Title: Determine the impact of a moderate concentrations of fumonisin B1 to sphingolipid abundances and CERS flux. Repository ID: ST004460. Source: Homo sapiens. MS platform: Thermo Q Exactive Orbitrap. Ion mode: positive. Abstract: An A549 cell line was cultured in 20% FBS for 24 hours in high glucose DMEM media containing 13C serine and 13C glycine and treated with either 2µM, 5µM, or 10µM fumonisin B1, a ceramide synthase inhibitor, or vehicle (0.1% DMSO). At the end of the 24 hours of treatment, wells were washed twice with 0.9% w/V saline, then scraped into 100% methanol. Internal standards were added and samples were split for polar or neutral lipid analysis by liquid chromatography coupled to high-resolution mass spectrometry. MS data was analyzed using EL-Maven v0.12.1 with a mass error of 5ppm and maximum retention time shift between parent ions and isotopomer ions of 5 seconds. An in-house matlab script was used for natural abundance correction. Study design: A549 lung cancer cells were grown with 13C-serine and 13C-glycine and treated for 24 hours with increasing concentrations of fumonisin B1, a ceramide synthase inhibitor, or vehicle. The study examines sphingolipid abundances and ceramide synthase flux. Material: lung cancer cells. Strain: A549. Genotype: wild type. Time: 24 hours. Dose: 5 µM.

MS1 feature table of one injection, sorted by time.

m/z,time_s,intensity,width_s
1510.139,674,3.3e5,4
1518.124,674,2.5e5,3
1448.071,674,2.0e5,5
741.528,675,8.5e5,10
910.630,675,6.9e5,2
1615.132,675,4.2e5,6
1443.083,675,3.8e5,2
385.346,675,2.6e5,4
680.515,675,2.5e5,4
1210.813,675,1.1e6,4
776.580,675,1.1e6,6
1433.104,675,1.0e6,5
1520.136,675,6.9e5,4
1590.132,675,5.3e5,5
931.610,676,1.7e6,4
579.535,676,1.6e6,8
1616.143,676,8.5e5,4
764.543,676,7.7e5,5
918.606,676,6.6e5,7
818.595,676,4.5e5,5
1449.127,676,4.1e5,3
1542.125,676,2.6e5,3
641.550,676,9.9e5,4
816.567,676,9.0e5,4
914.583,676,6.2e5,4
695.630,676,5.0e5,5
1447.123,676,4.8e5,4
741.347,676,4.4e5,4
724.320,677,1.1e6,6
1510.085,677,6.4e5,7
429.372,677,3.7e5,6
1515.105,677,3.5e5,3
890.611,677,2.6e5,5
1462.085,677,1.6e6,5
744.494,677,1.5e6,5
1451.088,677,1.0e6,5
1560.101,677,1.0e6,4
1536.100,677,9.5e5,5
1424.070,677,7.9e5,6
1523.100,677,6.8e5,5
700.573,677,6.7e5,5
702.578,677,5.2e5,6
1435.056,677,4.2e5,2
1490.100,677,4.1e5,2
762.543,677,4.0e5,3
1521.093,677,3.6e5,5
669.447,677,3.6e5,4
1429.100,677,3.5e5,3
684.567,677,2.3e5,5
764.293,678,9.1e5,5
1619.106,678,5.7e5,5
818.510,678,3.4e5,5
836.592,678,2.8e5,7
1568.147,678,5.8e5,3
885.616,678,5.1e5,5
1617.093,678,4.7e5,3
843.576,678,4.4e5,3
956.623,678,3.7e5,4
760.489,678,2.3e5,6
1463.088,679,1.4e6,5
1450.084,679,1.3e6,5
1771.180,679,1.1e6,3
1474.086,679,8.4e5,8
744.318,679,8.4e5,5
1706.142,679,7.3e5,9
1628.081,679,6.5e5,2
805.572,679,5.6e5,9
962.544,679,4.9e5,5
1669.126,679,4.5e5,4
1444.039,679,4.3e5,4
961.540,679,4.0e5,4
679.566,679,3.8e5,6
677.433,679,3.0e5,4
1795.177,679,8.1e5,3
664.491,679,5.6e5,4
1645.126,679,4.1e5,3
613.556,679,4.1e5,5
1778.148,679,3.5e5,4
720.496,680,5.3e5,5
1574.121,680,5.0e5,5
341.305,680,3.6e5,6
876.290,680,2.8e5,4
597.488,680,1.3e6,4
998.289,680,1.1e6,5
681.577,680,6.4e5,6
676.528,680,6.1e5,5
1496.090,680,5.7e5,5
1633.127,680,5.6e5,4
657.235,680,5.2e5,5
715.510,680,4.1e5,10
1456.889,681,1.3e6,4
1656.133,681,7.3e5,4
368.388,681,5.8e5,4
1704.126,681,5.4e5,5
1496.138,681,3.3e5,4
738.542,681,1.3e6,5
1679.132,681,8.9e5,3
1608.115,682,9.9e5,5
736.584,682,9.5e5,4
835.588,682,9.0e5,5
